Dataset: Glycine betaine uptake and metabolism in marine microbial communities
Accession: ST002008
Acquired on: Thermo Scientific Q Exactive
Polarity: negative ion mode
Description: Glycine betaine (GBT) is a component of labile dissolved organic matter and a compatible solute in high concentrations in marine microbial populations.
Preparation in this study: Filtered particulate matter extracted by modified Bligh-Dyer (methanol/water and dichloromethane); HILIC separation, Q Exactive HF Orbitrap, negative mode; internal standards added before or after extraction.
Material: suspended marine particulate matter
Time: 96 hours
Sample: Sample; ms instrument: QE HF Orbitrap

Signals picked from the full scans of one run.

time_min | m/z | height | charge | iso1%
2.23 | 80.9155 | 1.2e5 | - | -
2.25 | 145.0860 | 3.5e5 | - | -
2.25 | 168.1022 | 1.6e5 | - | -
2.25 | 185.1176 | 1.5e5 | - | -
2.27 | 111.0552 | 8.3e5 | - | -
2.27 | 134.0349 | 6.6e5 | - | -
2.27 | 65.9972 | 6.3e5 | - | -
2.27 | 110.0347 | 5.9e5 | - | -
2.27 | 99.0188 | 5.7e5 | - | -
2.27 | 95.0239 | 5.7e5 | - | -
2.27 | 122.0348 | 5.5e5 | - | -
2.27 | 138.0662 | 5.5e5 | - | -
2.27 | 124.0505 | 5.3e5 | - | -
2.27 | 150.0663 | 5.1e5 | - | -
2.27 | 173.0824 | 4.4e5 | - | -
2.27 | 107.0239 | 4.1e5 | - | -
2.27 | 114.0184 | 3.7e5 | - | -
2.27 | 108.0555 | 3.7e5 | - | -
2.27 | 177.0773 | 3.4e5 | - | -
2.27 | 96.0555 | 3.3e5 | - | -
2.27 | 97.0395 | 3.2e5 | - | -
2.27 | 149.0458 | 2.3e5 | - | -
2.27 | 185.0823 | 1.9e5 | - | -
2.27 | 146.0349 | 1.6e5 | - | -
2.28 | 180.0329 | 1.5e5 | - | -
2.28 | 88.0027 | 1.3e5 | - | -
2.30 | 81.0446 | 6.6e5 | - | -
2.30 | 123.0552 | 6.5e5 | - | -
2.30 | 186.0778 | 6.1e5 | - | -
2.30 | 147.0666 | 6.0e5 | - | -
2.30 | 61.0029 | 4.3e5 | - | -
2.30 | 172.0622 | 3.8e5 | - | -
2.30 | 162.0663 | 3.8e5 | - | -
2.30 | 175.0618 | 3.0e5 | - | -
2.30 | 137.0233 | 2.9e5 | - | -
2.30 | 161.0824 | 2.3e5 | - | -
2.30 | 190.0729 | 1.9e5 | - | -
2.30 | 225.0890 | 1.9e5 | - | -
2.30 | 165.0775 | 1.7e5 | - | -
2.30 | 230.1044 | 1.4e5 | - | -
2.30 | 188.0930 | 1.1e5 | - | -
2.30 | 72.9919 | 1.1e5 | - | -
2.31 | 96.0080 | 1.2e5 | - | -
2.31 | 89.0232 | 9.9e4 | - | -
2.33 | 171.0112 | 3.0e5 | - | -
2.33 | 173.1175 | 2.5e5 | - | -
2.33 | 201.1491 | 2.2e5 | - | -
2.33 | 74.0235 | 2.0e5 | - | -
2.33 | 129.0546 | 1.8e5 | - | -
2.33 | 122.9663 | 1.6e5 | - | -
2.34 | 311.1688 | 1.5e5 | - | -
2.37 | 61.0173 | 5.5e5 | - | -
2.37 | 227.9343 | 2.4e5 | - | -
2.37 | 560.8756 | 1.7e5 | - | -
2.39 | 242.1761 | 2.1e5 | - | -
2.41 | 149.0598 | 2.2e5 | - | -
2.41 | 96.9588 | 1.5e5 | - | -
2.42 | 60.8695 | 6.4e5 | - | -
2.42 | 171.1018 | 2.3e5 | - | -
2.42 | 154.0864 | 2.0e5 | - | -
2.42 | 92.0493 | 1.2e5 | - | -
2.44 | 241.0844 | 6.5e5 | - | -
2.44 | 205.1592 | 2.7e5 | - | -
2.44 | 227.2013 | 1.7e5 | - | -
2.44 | 148.0695 | 1.4e5 | - | -
2.45 | 61.0269 | 3.1e5 | - | -
2.45 | 325.1861 | 2.4e5 | - | -
2.45 | 175.0617 | 2.0e5 | - | -
2.45 | 74.0234 | 1.5e5 | - | -
2.45 | 149.0760 | 1.4e5 | - | -
2.47 | 60.9799 | 3.6e5 | - | -
2.47 | 97.0395 | 1.6e5 | - | -
2.50 | 187.1333 | 3.2e5 | - | -
2.50 | 183.1019 | 1.6e5 | - | -
2.50 | 210.0781 | 1.1e5 | - | -
2.51 | 169.0078 | 3.1e5 | - | -
2.51 | 281.1607 | 1.9e5 | - | -
2.51 | 117.0909 | 1.6e5 | - | -
2.53 | 96.0555 | 2.1e5 | - | -
2.53 | 134.8936 | 1.7e5 | - | -
2.53 | 157.0115 | 1.1e5 | - | -
2.53 | 87.0187 | 1.0e5 | - | -
2.54 | 118.0399 | 3.4e5 | - | -
2.54 | 147.0666 | 3.0e5 | - | -
2.54 | 162.0664 | 2.7e5 | - | -
2.54 | 162.0775 | 1.7e5 | - | -
2.54 | 80.9156 | 1.5e5 | - | -
2.57 | 135.0440 | 3.3e5 | - | -
2.57 | 87.0075 | 1.3e5 | - | -
2.57 | 122.9663 | 1.0e5 | - | -
2.59 | 60.8695 | 6.1e5 | - | -
2.59 | 102.0548 | 1.4e5 | - | -
2.59 | 154.9976 | 1.2e5 | - | -
2.61 | 165.0400 | 2.3e5 | - | -
2.65 | 130.0399 | 6.7e5 | - | -
2.65 | 105.0446 | 6.6e5 | - | -
2.65 | 131.0352 | 6.4e5 | - | -
2.65 | 171.0667 | 5.7e5 | - | -
2.65 | 118.0399 | 5.3e5 | - | -
2.65 | 136.0504 | 4.9e5 | - | -
2.65 | 560.8757 | 3.2e5 | - | -
2.65 | 189.0774 | 2.7e5 | - | -
2.65 | 90.0085 | 2.7e5 | - | -
2.65 | 157.0861 | 2.3e5 | - | -
2.65 | 172.0621 | 2.3e5 | - | -
2.65 | 174.0777 | 1.6e5 | - | -
2.65 | 108.0555 | 1.5e5 | - | -
2.65 | 148.9999 | 1.4e5 | - | -
2.67 | 167.0866 | 5.8e5 | - | -
2.68 | 173.1175 | 8.4e5 | - | -
2.68 | 96.9589 | 7.9e5 | - | -
2.68 | 116.9333 | 4.9e5 | - | -
2.68 | 177.0774 | 2.3e5 | - | -
2.68 | 161.0820 | 1.9e5 | - | -
2.68 | 95.9789 | 1.8e5 | - | -
2.68 | 80.9155 | 1.6e5 | - | -
2.68 | 183.0667 | 1.6e5 | - | -
2.68 | 171.1019 | 1.5e5 | - | -
2.70 | 227.9288 | 2.3e5 | - | -
2.70 | 78.9176 | 1.6e5 | - | -
2.71 | 159.1018 | 6.0e5 | - | -
2.71 | 243.1600 | 5.9e5 | - | -
2.71 | 121.0753 | 5.1e5 | - | -
2.71 | 128.0832 | 4.1e5 | - | -
2.71 | 312.1704 | 3.5e5 | - | -
2.71 | 143.0703 | 3.0e5 | - | -
2.71 | 129.0546 | 2.7e5 | - | -
2.71 | 140.0093 | 1.8e5 | - | -
2.71 | 187.0970 | 1.7e5 | - | -
2.73 | 225.1604 | 2.2e5 | - | -
2.73 | 117.0545 | 1.8e5 | - | -
2.73 | 107.0369 | 1.3e5 | - | -
2.73 | 133.0590 | 1.3e5 | - | -
2.76 | 121.0508 | 8.0e5 | - | -
2.76 | 171.0668 | 7.1e5 | - | -
2.76 | 133.0509 | 6.0e5 | - | -
2.76 | 157.0510 | 5.5e5 | - | -
2.76 | 186.0778 | 4.7e5 | - | -
2.76 | 175.0618 | 4.5e5 | - | -
2.76 | 159.0667 | 4.5e5 | - | -
2.76 | 148.0506 | 4.4e5 | - | -
2.76 | 147.0666 | 4.4e5 | - | -
2.76 | 198.0778 | 4.0e5 | - | -
2.76 | 144.0557 | 3.4e5 | - | -
2.76 | 146.0714 | 2.9e5 | - | -
2.76 | 190.0728 | 2.7e5 | - | -
2.76 | 122.0348 | 2.5e5 | - | -
2.76 | 225.0890 | 2.5e5 | - | -
2.76 | 213.0887 | 2.4e5 | - | -
2.76 | 162.0776 | 2.2e5 | - | -
2.76 | 149.0459 | 1.9e5 | - | -
2.76 | 187.0618 | 1.7e5 | - | -
2.76 | 239.1056 | 1.6e5 | - | -
2.76 | 92.0493 | 1.5e5 | - | -
2.76 | 203.0928 | 1.1e5 | - | -
2.77 | 145.0509 | 7.5e5 | - | -
2.77 | 163.0616 | 4.9e5 | - | -
2.77 | 136.0505 | 3.9e5 | - | -
2.77 | 110.0347 | 3.3e5 | - | -
2.77 | 61.0042 | 2.9e5 | - | -
2.77 | 162.0664 | 2.4e5 | - | -
2.77 | 88.0027 | 1.3e5 | - | -
2.79 | 68.0130 | 5.2e5 | - | -
2.79 | 111.0552 | 2.8e5 | - | -
2.79 | 121.0396 | 1.9e5 | - | -
2.79 | 108.0555 | 1.7e5 | - | -
2.79 | 135.0665 | 1.4e5 | - | -
2.79 | 180.9573 | 1.2e5 | - | -
2.79 | 123.0077 | 1.1e5 | - | -
2.80 | 123.9009 | 3.0e5 | - | -
2.82 | 82.0286 | 6.2e5 | - | -
2.82 | 85.0283 | 3.2e5 | - | -
2.82 | 107.0239 | 2.2e5 | - | -
2.82 | 74.0234 | 1.8e5 | - | -
2.82 | 137.0346 | 1.6e5 | - | -
2.82 | 134.0713 | 1.4e5 | - | -
2.82 | 87.0076 | 1.2e5 | - | -
2.85 | 60.9570 | 2.6e5 | - | -
2.85 | 61.0367 | 1.8e5 | - | -
2.87 | 60.9474 | 4.5e5 | - | -
2.90 | 60.9669 | 7.5e5 | - | -
2.90 | 74.9926 | 1.6e5 | - | -
2.94 | 90.9701 | 2.0e5 | - | -
2.94 | 72.9919 | 1.5e5 | - | -
2.96 | 185.0085 | 2.7e5 | - | -
2.96 | 102.0548 | 1.6e5 | - | -
2.97 | 227.9237 | 2.5e5 | - | -
2.99 | 61.0266 | 2.9e5 | - | -
2.99 | 65.9971 | 2.0e5 | - | -
2.99 | 311.1689 | 1.3e5 | - | -
3.01 | 91.0290 | 6.2e5 | - | -
3.01 | 118.0399 | 3.1e5 | - | -
3.01 | 61.0039 | 2.8e5 | - | -
3.01 | 159.0666 | 2.7e5 | - | -
3.01 | 198.0780 | 1.9e5 | - | -
3.01 | 172.0621 | 1.6e5 | - | -
3.01 | 294.9035 | 9.8e4 | - | -
3.02 | 133.0509 | 4.1e5 | - | -
3.02 | 130.0400 | 3.5e5 | - | -
3.02 | 95.0239 | 2.0e5 | - | -
